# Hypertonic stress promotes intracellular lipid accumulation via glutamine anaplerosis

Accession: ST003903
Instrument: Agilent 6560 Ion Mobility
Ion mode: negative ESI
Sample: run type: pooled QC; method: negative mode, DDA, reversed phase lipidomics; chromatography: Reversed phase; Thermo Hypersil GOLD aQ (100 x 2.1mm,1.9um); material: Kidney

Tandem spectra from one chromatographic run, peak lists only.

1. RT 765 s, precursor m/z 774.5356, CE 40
productMz: [152.9955,161.0950,163.9525,253.2199,253.7981,281.2487,281.3022,282.2524,282.7664,283.2407,283.2580,329.2518,446.3050,451.0016,464.2565,464.3094,491.2832,510.2895,524.8677]
abundance: [135,70,22,126,34,999,23,565,20,114,73,46,39,57,29,209,93,40,105]

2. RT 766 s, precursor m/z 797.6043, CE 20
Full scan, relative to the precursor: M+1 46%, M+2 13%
productMz: [224.0720,241.2175,287.2607,287.2870,288.2922,448.2902,737.4983,737.5840,738.5301,738.5861,797.6004]
abundance: [27,196,36,48,621,21,24,999,37,103,21]

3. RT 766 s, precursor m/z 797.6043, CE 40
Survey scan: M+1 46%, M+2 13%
productMz: [168.0433,241.2168,288.2916,289.2955,466.2939]
abundance: [34,442,999,56,59]

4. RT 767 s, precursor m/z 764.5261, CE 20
productMz: [196.0375,241.2153,253.2180,255.2353,281.2433,288.2769,301.2137,302.2144,303.2328,305.2507,329.2481,331.2601,476.3144,480.3028,489.0249,564.9927,604.0308,704.5244,705.1941,705.5241,724.9761,764.5237]
abundance: [59,206,194,370,189,49,101,69,121,64,104,52,44,79,49,123,42,999,48,44,28,557]

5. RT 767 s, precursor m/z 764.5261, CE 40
productMz: [227.2008,241.2182,253.2160,255.2313,269.2443,279.2319,280.9833,281.2478,282.2509,283.2422,283.2623,285.2473,287.2779,303.2339,306.2457,331.2686,337.3067,360.0124,396.9895,517.7457,730.6590,756.0051]
abundance: [47,999,111,680,98,191,57,335,48,214,195,57,52,167,77,101,74,45,155,49,51,76]

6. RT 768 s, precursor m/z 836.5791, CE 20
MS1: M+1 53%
productMz: [259.2476,303.2324,303.3128,327.2346,329.2428,357.0299,500.9940,776.4426,776.5590,777.0642,777.5643,777.9684]
abundance: [43,162,49,124,228,22,25,25,999,22,210,32]

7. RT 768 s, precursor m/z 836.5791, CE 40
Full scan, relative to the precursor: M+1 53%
productMz: [152.9948,205.1906,229.1898,239.2353,259.0240,281.2252,283.2405,284.2652,285.2201,285.2559,286.2617,297.0270,303.2314,309.2893,327.2319,329.2497,464.3192,467.3305,490.9196]
abundance: [146,59,180,393,72,183,365,147,72,21,52,45,755,58,120,999,79,68,22]

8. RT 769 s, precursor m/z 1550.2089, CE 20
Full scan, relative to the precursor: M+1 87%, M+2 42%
productMz: [737.5789,791.5525,797.6021,797.6922,798.6023,798.7429,1490.1857,1491.1853,1550.2052]
abundance: [287,22,999,34,122,26,69,24,265]

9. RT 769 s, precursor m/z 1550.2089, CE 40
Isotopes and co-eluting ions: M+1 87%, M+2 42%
productMz: [241.2177,288.2932,467.2957,736.5793,737.5840,738.5210,738.5883,797.6046,798.6061]
abundance: [63,96,21,23,999,22,159,360,56]

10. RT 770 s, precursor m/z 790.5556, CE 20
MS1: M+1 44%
productMz: [168.0389,227.1981,241.2074,255.2335,259.2419,267.2330,269.2465,275.0034,281.2503,303.2286,329.2461,331.2631,342.9946,351.2837,436.2760,575.0041,722.5109,730.5385,730.9641,731.4987,731.5387,790.5550]
abundance: [136,100,101,318,39,547,78,56,576,134,276,212,102,141,120,72,288,999,52,74,183,109]

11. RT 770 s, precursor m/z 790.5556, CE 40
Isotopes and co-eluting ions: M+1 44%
productMz: [241.2178,241.2769,253.2133,255.2323,256.2393,267.2349,268.2372,269.2434,281.2471,286.3197,295.2681,303.2290,323.9948,403.2176,432.2831,436.2759,438.2942,466.2899,467.2946,488.8122,492.3079,678.6202]
abundance: [809,29,101,999,65,460,92,108,738,35,107,116,130,82,54,88,170,103,71,39,92,185]

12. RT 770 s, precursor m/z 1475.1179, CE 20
productMz: [303.2292,722.5137,723.5167,723.6215,724.5303,725.5140,750.5347,1475.1147]
abundance: [34,999,143,22,20,38,61,748]

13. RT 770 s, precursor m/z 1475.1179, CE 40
productMz: [303.2319,436.2834,722.5118,723.5159,724.5209]
abundance: [382,58,999,232,25]

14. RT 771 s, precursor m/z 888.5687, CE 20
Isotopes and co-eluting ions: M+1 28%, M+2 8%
productMz: [281.2450,284.2646,305.2543,306.2521,316.0817,417.2380,419.2328,420.2570,484.4350,519.0258,581.3096,597.2908,648.6292,745.0619,783.8848,888.5672]
abundance: [15,15,19,9,7,29,23,46,34,26,15,10,15,6,6,999]

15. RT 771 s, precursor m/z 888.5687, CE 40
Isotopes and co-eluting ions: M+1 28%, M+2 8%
productMz: [152.9916,223.0001,241.0122,242.0136,259.0220,281.2439,282.2520,283.2659,284.2697,305.2474,306.2526,307.2625,308.2671,419.2641,437.2303,580.2964,581.3060,582.3054,604.2979,713.0999,868.9364,888.5652]
abundance: [149,254,999,98,186,352,175,216,300,263,149,287,154,47,88,217,121,123,125,213,50,753]

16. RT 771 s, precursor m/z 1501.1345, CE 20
productMz: [329.2595,723.5111,737.5759,747.5114,747.5699,748.2204,748.5270,749.2433,749.5286,749.5803,750.5108,760.4889,774.5368,800.3040,1501.1342]
abundance: [52,77,21,54,28,33,986,24,121,64,29,23,63,71,999]

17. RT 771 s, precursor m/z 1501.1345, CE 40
productMz: [303.2314,329.2491,331.2553,436.2786,462.2958,689.5554,748.5281,749.5298,749.5786]
abundance: [81,200,42,50,21,37,999,120,24]

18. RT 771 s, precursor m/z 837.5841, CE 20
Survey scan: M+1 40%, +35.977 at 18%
productMz: [241.0100,285.2095,303.2303,304.2383,329.2478,376.2208,707.0308,723.5168,751.3776,777.5594,777.9509,778.1385,778.5706,837.5718]
abundance: [40,37,110,69,78,53,25,37,28,999,36,50,106,50]

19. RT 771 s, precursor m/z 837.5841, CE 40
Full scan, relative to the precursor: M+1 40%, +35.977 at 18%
productMz: [152.9951,168.0417,224.0568,232.2098,253.2096,303.2306,304.2411,305.2475,327.6902,329.2452,330.2514,368.9925,436.2828,447.3014,465.3202,467.3338,472.3205,473.3269,492.3313,512.8447,623.9756]
abundance: [269,226,197,57,324,256,580,315,34,317,999,31,178,139,140,190,265,161,71,25,55]

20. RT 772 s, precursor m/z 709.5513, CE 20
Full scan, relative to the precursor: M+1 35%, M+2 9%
productMz: [241.2161,242.2204,288.2915,340.9798,438.2618,505.0179,580.9873,605.6215,709.5522]
abundance: [333,53,999,39,73,45,29,26,518]

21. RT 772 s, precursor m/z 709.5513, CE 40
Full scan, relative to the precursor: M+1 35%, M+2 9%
productMz: [140.0079,196.0390,241.2153,242.2176,287.2849,287.9564,288.2928,289.2992,350.0359,358.0267]
abundance: [54,72,326,77,39,27,999,49,47,64]

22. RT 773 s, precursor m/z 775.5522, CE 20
productMz: [112.0838,140.0089,206.0439,253.2164,255.2325,281.2479,282.2528,283.2596,283.6910,284.2003,285.2581,309.2786,328.2310,329.2497,330.2513,417.2339,463.2854,491.2698,698.0396,716.5104,717.5250,775.5482]
abundance: [92,85,41,83,81,269,47,121,24,20,38,202,46,261,210,61,107,20,37,151,18,999]

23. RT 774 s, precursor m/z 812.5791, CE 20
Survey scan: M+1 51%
productMz: [205.2027,259.2378,277.2184,303.2333,303.7315,305.2502,370.4572,466.3307,725.4988,726.5105,752.5585,753.5679]
abundance: [36,35,33,454,22,46,24,43,34,46,999,155]

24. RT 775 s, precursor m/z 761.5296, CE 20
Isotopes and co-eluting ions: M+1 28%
productMz: [154.0007,224.0689,227.2027,253.2164,254.2205,255.2353,282.2530,283.2670,284.2426,391.2278,408.2231,420.2570,438.2704,460.2793,465.3070,673.4683,674.1819,674.4841,675.4791,701.5340,702.5300,761.5198]
abundance: [66,81,57,278,380,163,137,220,86,189,60,218,135,110,120,114,54,999,67,546,110,331]

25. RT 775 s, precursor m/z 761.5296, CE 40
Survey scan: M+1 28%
productMz: [134.9884,152.9947,168.0427,196.0350,251.2107,253.2182,254.2222,255.2324,255.7578,256.2379,281.2461,283.2663,284.2675,285.2678,299.8791,407.2139,420.2503,438.2797,464.3111,465.3161,701.5624,702.5585]
abundance: [47,564,173,67,105,999,634,488,42,330,195,628,142,58,40,99,111,68,91,72,176,82]

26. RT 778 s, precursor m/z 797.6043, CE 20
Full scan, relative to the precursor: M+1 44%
productMz: [168.0421,241.2184,288.2927,289.2945,395.2219,583.0792,737.5826,737.6786,737.8698,738.5848,797.6032]
abundance: [22,112,412,60,21,32,999,30,23,131,70]

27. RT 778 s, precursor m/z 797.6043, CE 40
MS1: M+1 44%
productMz: [241.2183,287.2819,288.2927,289.2919,467.2925]
abundance: [298,22,999,22,22]

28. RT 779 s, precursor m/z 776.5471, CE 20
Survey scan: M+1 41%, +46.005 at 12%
productMz: [224.0655,227.8388,253.2143,255.2289,281.2490,283.2659,284.2648,308.8073,327.2313,329.2472,330.2562,446.3031,464.3128,464.7721,480.3032,688.6227,716.4648,716.5242,716.6499,717.5128,718.0666,776.5568]
abundance: [65,23,242,250,164,227,55,27,101,583,64,50,89,25,61,21,23,352,23,97,24,999]

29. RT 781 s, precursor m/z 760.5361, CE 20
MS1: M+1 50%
productMz: [165.9910,253.2166,255.2280,281.2447,283.2416,283.2613,327.2371,328.2375,389.2213,391.2247,417.2007,417.2340,419.2545,420.2488,437.2578,464.3127,464.3744,571.1559,673.4821,674.4812,700.5261,701.5294]
abundance: [60,586,33,29,113,177,72,36,23,50,33,39,140,33,34,138,29,53,558,183,999,92]

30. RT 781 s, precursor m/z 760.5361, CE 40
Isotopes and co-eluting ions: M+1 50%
productMz: [152.9980,168.0395,224.0669,253.2169,254.2161,255.2320,281.2482,283.2284,283.2638,284.2668,296.9811,349.9767,391.2279,419.2141,419.9762,437.2691,464.3159]
abundance: [67,65,118,999,43,123,54,49,581,67,33,22,24,23,28,42,82]

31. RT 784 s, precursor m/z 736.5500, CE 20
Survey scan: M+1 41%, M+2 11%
productMz: [122.9853,227.2018,228.2034,239.2320,255.2243,256.2352,331.2619,466.3312,605.4487,676.5300,677.5337,677.8652]
abundance: [38,727,54,53,133,120,41,56,20,999,136,35]

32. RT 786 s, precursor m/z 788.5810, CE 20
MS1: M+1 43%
productMz: [227.1998,253.2187,254.2205,281.2475,282.2491,418.2446,436.2613,446.2983,464.3156,474.3302,492.3425,525.0408,701.5037,728.5612,729.5618]
abundance: [36,354,28,107,27,73,40,28,77,51,76,23,35,999,116]

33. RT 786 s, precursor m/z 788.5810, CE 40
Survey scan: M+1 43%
productMz: [100.0235,152.9925,253.2188,254.2179,279.2286,281.2467,283.2625,355.0182,418.2398,446.3116,492.3501,524.9757,728.5649]
abundance: [73,76,999,27,31,235,29,51,20,26,114,21,74]

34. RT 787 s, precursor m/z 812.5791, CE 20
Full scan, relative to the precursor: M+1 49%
productMz: [277.2167,279.2317,303.2350,305.2368,335.8581,336.6877,461.2645,466.3278,725.5110,726.5112,752.5611,753.5667]
abundance: [27,22,376,30,25,22,22,40,67,29,999,181]

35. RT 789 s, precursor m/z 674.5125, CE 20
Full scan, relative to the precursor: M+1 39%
productMz: [253.2157,253.2762,253.7413,254.2193,255.2320,281.2502,389.9872,394.3680,420.2685,420.2903,420.9841,421.2924,438.2975,464.3072,473.9860,511.1541,512.9800,674.5126]
abundance: [999,21,36,245,156,223,36,52,59,66,28,44,275,56,64,42,94,586]

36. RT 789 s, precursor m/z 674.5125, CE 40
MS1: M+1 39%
productMz: [140.0082,200.1783,227.1994,227.2617,253.1953,253.2186,254.2012,254.2227,255.2186,255.2886,281.2509,377.2346,377.7526,421.2909,436.2683,438.2975,470.9991,535.0397]
abundance: [51,50,187,26,55,999,61,77,63,28,420,32,29,82,23,93,43,79]

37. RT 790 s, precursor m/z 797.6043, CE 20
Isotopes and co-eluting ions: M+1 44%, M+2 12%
productMz: [241.2182,287.3448,288.2925,304.2360,438.0794,448.2853,466.2964,495.3598,615.6237,711.5057,737.5805,737.7327,737.9334,737.9614,738.5272,738.5861,797.6085]
abundance: [187,45,309,89,32,55,95,43,25,20,999,20,28,31,27,77,71]

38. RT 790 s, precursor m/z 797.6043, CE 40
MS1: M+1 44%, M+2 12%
productMz: [168.0413,241.2154,288.2917,289.2935,466.2953,737.5853]
abundance: [29,304,999,61,23,66]

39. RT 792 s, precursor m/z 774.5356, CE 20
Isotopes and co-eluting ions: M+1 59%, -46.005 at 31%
productMz: [152.9930,182.9861,196.0324,269.2455,281.2472,283.2607,285.2553,329.2498,355.2651,376.9915,396.9862,405.2375,419.2583,436.2853,437.2712,444.2870,462.2975,528.0338,673.4773,687.4919,715.5522,774.5419]
abundance: [85,89,52,79,187,183,139,668,65,55,66,122,162,131,42,78,134,77,42,320,47,999]

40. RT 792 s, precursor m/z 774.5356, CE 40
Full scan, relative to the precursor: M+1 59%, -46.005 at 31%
productMz: [140.0036,196.0404,220.9853,231.2112,254.2233,255.2254,257.2259,269.2458,281.2465,283.2638,285.2559,327.2290,329.2502,356.2668,359.2045,371.9877,419.2570,440.3101,462.2991,463.3089,650.9220,673.4929]
abundance: [94,128,91,207,163,235,186,280,292,999,759,141,895,112,117,133,94,166,505,184,85,119]

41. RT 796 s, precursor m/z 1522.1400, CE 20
productMz: [702.5382,744.5544,754.5425,762.5630,763.5643,764.1306,778.5098,778.5538,788.5820,804.5752,805.5770,806.0383,864.0277,1245.0067,1462.1125,1463.1212,1463.5859,1522.1428]
abundance: [174,248,22,647,151,25,39,103,96,999,106,31,36,99,109,52,24,441]

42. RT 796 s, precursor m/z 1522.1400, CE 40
productMz: [253.2111,253.5153,255.2289,279.2282,283.2508,702.5399,703.4432,703.5497,718.4848,718.5483,744.5524,745.5314,762.5010,762.5593,763.5597,767.5513,778.5474,788.5840,804.5714,805.5835,1410.8363,1463.0963]
abundance: [37,30,77,30,29,589,33,127,33,42,999,49,31,381,47,84,30,45,245,62,41,52]

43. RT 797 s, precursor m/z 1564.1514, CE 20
productMz: [718.5440,744.5519,745.5503,804.5744,805.5765,830.5928,1504.1208,1505.0967,1564.1548]
abundance: [21,169,30,999,76,23,37,21,202]

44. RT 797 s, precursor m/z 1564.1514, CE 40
productMz: [281.2493,718.5351,744.5552,745.5564,770.5676,804.5743,805.5867,830.5851]
abundance: [108,50,999,118,21,410,22,47]

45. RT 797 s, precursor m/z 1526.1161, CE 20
productMz: [390.4948,480.3043,744.5386,746.5526,762.5864,766.5391,766.9520,766.9905,767.5374,768.3760,771.5811,792.5659,1526.1140]
abundance: [20,73,27,15,19,639,22,17,31,15,14,32,999]

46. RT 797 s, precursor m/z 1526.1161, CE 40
productMz: [281.2482,283.2635,303.2311,480.3072,766.5383,766.6815,767.4844,767.5385,1234.7075]
abundance: [22,49,260,27,999,22,21,87,23]

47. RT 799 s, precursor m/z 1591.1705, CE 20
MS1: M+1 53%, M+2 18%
productMz: [254.2207,281.2468,744.5536,745.5557,746.5054,770.5747,771.5722,803.7454,804.5728,805.4882,805.5746,806.5072,813.2896,830.4743,830.5906,831.5941,831.9075,832.5870,833.2863,876.6171,1531.1412,1591.1708]
abundance: [64,147,149,212,51,190,116,41,547,29,430,28,30,42,365,752,38,70,35,30,147,999]

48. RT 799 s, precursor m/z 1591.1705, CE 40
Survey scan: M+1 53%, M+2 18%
productMz: [281.2492,282.2411,506.3236,507.3353,719.5396,744.5529,745.5592,746.0031,746.5477,770.5712,770.6545,771.5687,772.5671,795.5706,804.5794,805.5904,830.5946,830.8435,831.5954,832.6089,856.6064,1531.1122]
abundance: [439,86,70,28,59,475,999,29,71,683,40,957,42,92,143,224,322,29,173,40,35,54]

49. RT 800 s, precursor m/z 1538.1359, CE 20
productMz: [703.0873,718.5404,744.5512,745.5540,767.5400,776.5237,778.5583,779.2973,779.4252,779.5633,781.1130,804.4306,804.5729,804.9634,805.5138,805.5817,806.1349,1453.1622,1458.0983,1478.1224,1480.3661,1538.1416]
abundance: [28,156,484,86,79,26,999,28,30,103,24,37,758,45,28,39,28,33,26,130,33,449]

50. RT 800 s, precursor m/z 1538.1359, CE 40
productMz: [253.1980,255.2305,281.2488,718.4630,718.5383,719.5405,744.5535,744.8353,745.5569,770.5726,778.5600,804.4492,804.4991,804.5740,1015.8026]
abundance: [26,103,114,22,748,127,999,26,42,62,249,31,49,311,34]

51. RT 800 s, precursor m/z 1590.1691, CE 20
productMz: [462.3022,744.5544,767.5300,770.5692,771.6068,804.5728,805.5773,830.5145,830.5945,831.5936,832.5977,1530.1453,1531.1462,1582.9734,1590.1694]
abundance: [55,98,22,204,23,740,63,40,999,188,23,182,50,24,870]

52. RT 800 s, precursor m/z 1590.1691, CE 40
productMz: [131.7570,255.2334,281.2486,506.3205,725.5199,736.5369,744.4484,744.5551,745.4950,745.5544,770.4810,770.5684,771.2722,771.5162,771.5733,778.5786,804.5781,805.5869,830.5928,831.5849,1451.5146,1531.1331]
abundance: [55,35,192,34,39,23,29,999,38,80,29,873,26,56,148,41,267,96,354,54,36,47]

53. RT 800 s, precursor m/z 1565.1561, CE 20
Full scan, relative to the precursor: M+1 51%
productMz: [744.5562,745.5555,746.5630,767.5410,804.5782,805.5801,806.5787,807.5791,831.5994,1505.1223,1565.1520]
abundance: [227,167,37,27,851,999,41,29,25,25,525]

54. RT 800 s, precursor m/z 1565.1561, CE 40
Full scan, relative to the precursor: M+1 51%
productMz: [281.2496,282.2515,718.5320,744.5082,744.5557,745.5577,745.6596,746.5602,771.5722,804.5246,804.5735,805.5168,805.5828,806.5752,831.6033]
abundance: [42,106,20,23,999,916,30,80,26,24,315,22,499,22,23]

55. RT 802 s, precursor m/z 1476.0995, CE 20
productMz: [253.2054,408.1877,716.5196,716.7294,716.8287,716.8677,717.5258,718.5402,742.5368,1476.0995]
abundance: [28,29,927,19,23,21,76,23,27,999]

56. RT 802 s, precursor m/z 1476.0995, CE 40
productMz: [253.2193,255.2286,281.2473,282.2524,283.2613,716.5225,717.5249]
abundance: [86,33,263,32,27,999,135]

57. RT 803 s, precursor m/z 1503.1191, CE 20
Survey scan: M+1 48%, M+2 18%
productMz: [281.2527,289.0441,439.3019,716.5189,717.5242,718.2556,718.7269,741.6694,742.5366,742.7479,742.8051,743.5400,744.1868,744.2651,744.5498,760.5210,1223.6537,1503.1179]
abundance: [64,7,25,324,326,13,8,50,230,20,8,334,8,10,35,21,74,999]

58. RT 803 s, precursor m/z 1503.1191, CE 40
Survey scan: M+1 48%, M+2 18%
productMz: [118.5409,167.6501,253.2163,254.2188,281.2485,282.2531,303.2291,309.5052,346.2847,460.2774,478.2921,700.5008,716.5218,717.2639,717.5239,718.5260,742.5367,743.0228,743.0948,743.5425,743.6414,744.5445]
abundance: [73,106,108,130,340,282,35,25,109,42,52,42,850,24,606,80,810,24,23,999,31,118]

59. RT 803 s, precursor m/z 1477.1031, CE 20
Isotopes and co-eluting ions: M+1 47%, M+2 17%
productMz: [256.2359,326.9682,716.5226,717.5243,717.9358,718.5499,750.5471,761.5705,762.5485,1390.1010,1477.1023]
abundance: [77,29,640,350,20,16,14,13,27,18,999]

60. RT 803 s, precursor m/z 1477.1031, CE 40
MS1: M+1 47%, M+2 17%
productMz: [140.0083,163.0805,253.2151,254.2174,255.2323,281.2477,282.2539,283.2679,284.2658,434.2712,434.6605,452.2787,478.2928,481.3130,716.5237,717.5256,718.2222,743.5369]
abundance: [40,31,43,67,109,317,26,28,24,29,20,29,51,50,999,912,23,88]

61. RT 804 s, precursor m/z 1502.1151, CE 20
productMz: [199.6048,281.2512,663.7114,716.5201,716.8108,717.2922,717.5253,718.5499,742.5381,742.9476,743.0854,1502.1151]
abundance: [12,84,10,450,10,10,20,10,440,12,20,999]

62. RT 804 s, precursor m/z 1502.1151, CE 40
productMz: [253.2171,255.2380,279.2346,281.2478,307.2629,310.2805,460.2858,716.5244,742.5372,743.5385]
abundance: [72,70,34,374,39,22,21,999,821,37]

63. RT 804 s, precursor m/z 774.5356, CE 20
productMz: [135.1195,269.2398,281.2477,283.2442,327.2321,328.2366,329.2470,446.3031,464.3144,465.3195,554.4491,570.0378,714.5472,715.5681,774.5456]
abundance: [28,74,86,89,999,45,54,58,112,40,30,48,76,213,378]
